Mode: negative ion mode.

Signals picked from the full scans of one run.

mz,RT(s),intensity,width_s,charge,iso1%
625.138,238,1.4e2,4,-,-
613.155,238,1.4e2,7,-,-
710.071,238,8.9e1,4,-,-
715.071,238,7.9e1,5,-,-
704.061,238,7.4e1,5,-,-
843.077,238,7.1e1,3,-,-
463.090,238,5.7e1,5,-,-
667.082,238,4.1e1,4,-,-
812.985,239,8.4e1,9,-,-
810.968,239,6.1e1,6,-,-
777.028,239,3.9e1,7,-,-
1088.223,239,3.3e1,7,-,-
879.322,241,1.6e2,6,1,47
901.259,241,6.9e1,3,-,-
717.265,241,6.3e1,7,-,-
925.329,241,6.3e1,6,-,-
250.943,242,2.9e1,13,-,-
758.217,242,2.5e1,6,-,-
755.198,243,5.7e2,6,-,-
447.090,243,7.9e1,9,-,-
747.245,243,3.3e1,6,-,-
519.182,244,7.7e1,6,-,-
709.188,245,3.0e1,7,-,-
551.170,246,2.6e2,7,-,-
533.158,246,1.1e2,4,-,-
172.095,248,1.9e2,3,-,-
468.147,248,4.4e1,6,-,-
460.128,249,3.6e2,4,-,-
389.121,249,1.6e2,7,-,-
659.116,250,1.8e3,3,-,-
590.149,250,3.8e2,3,-,-
496.073,251,3.7e2,3,-,-
739.201,252,1.3e4,4,1,24
795.124,252,3.2e2,5,-,-
915.270,254,4.6e2,3,-,-
518.163,254,1.6e2,4,-,-
337.042,254,4.5e1,4,-,-
611.148,254,2.6e1,8,-,-
593.146,255,4.2e4,4,1,31
1187.304,255,3.4e3,4,1,58
695.074,255,4.6e2,3,1,38
737.038,255,3.7e2,4,1,74
736.040,255,2.8e2,5,-,-
733.041,255,2.2e2,7,1,51
649.071,255,1.2e2,4,-,-
594.721,255,1.0e2,3,-,-
688.075,255,8.5e1,4,-,-
694.077,255,8.3e1,3,-,-
825.064,255,6.5e1,3,-,-
827.088,255,5.5e1,4,-,-
699.066,255,5.0e1,4,-,-
767.037,255,3.3e1,7,-,-
178.841,255,2.8e1,6,-,-
514.162,256,3.7e2,6,-,-
1019.298,257,5.1e1,7,-,-
164.891,257,4.2e1,26,-,-
519.167,258,6.0e1,5,-,-
623.157,259,1.8e4,4,1,19
769.051,259,3.3e2,5,-,-
676.072,259,1.4e2,5,-,-
874.992,259,5.5e1,3,-,-
715.249,264,3.1e1,3,-,-
161.892,265,3.5e1,31,-,-
448.045,267,2.3e3,5,1,38
955.132,267,1.9e3,4,1,42
639.113,267,2.2e2,7,-,-
977.104,267,1.7e2,5,1,49
1081.008,267,1.4e2,4,-,-
598.948,267,1.4e2,5,-,-
1433.196,267,1.1e2,4,-,-
999.058,267,7.4e1,4,-,-
477.058,268,7.3e4,4,-,-
479.058,268,3.9e3,4,-,-
447.042,268,3.4e3,5,-,-
477.585,268,2.2e3,4,-,-
1489.118,268,1.8e3,4,1,68
557.022,268,9.7e2,4,-,-
477.402,268,9.1e2,3,-,-
446.554,268,5.0e2,4,-,-
1487.119,268,4.4e2,4,-,-
1008.041,268,4.0e2,4,-,-
1494.123,268,3.4e2,4,-,-
1114.201,268,3.1e2,4,-,-
481.066,268,2.8e2,5,-,-
445.035,268,2.3e2,4,-,-
1003.059,268,2.3e2,4,1,61
1486.118,268,2.2e2,4,-,-
1088.219,268,2.1e2,4,-,-
602.944,268,2.0e2,5,-,-
259.010,268,1.8e2,4,-,-
601.944,268,1.7e2,5,-,-
1111.012,268,1.6e2,4,-,-
603.944,268,1.5e2,5,-,-
636.134,268,1.5e2,4,-,-
606.945,268,1.4e2,5,-,-
383.052,268,1.4e2,4,-,-
1110.019,268,1.2e2,4,-,-
1460.130,268,1.2e2,4,-,-
511.061,268,1.1e2,7,-,-
446.374,268,8.7e1,4,-,-
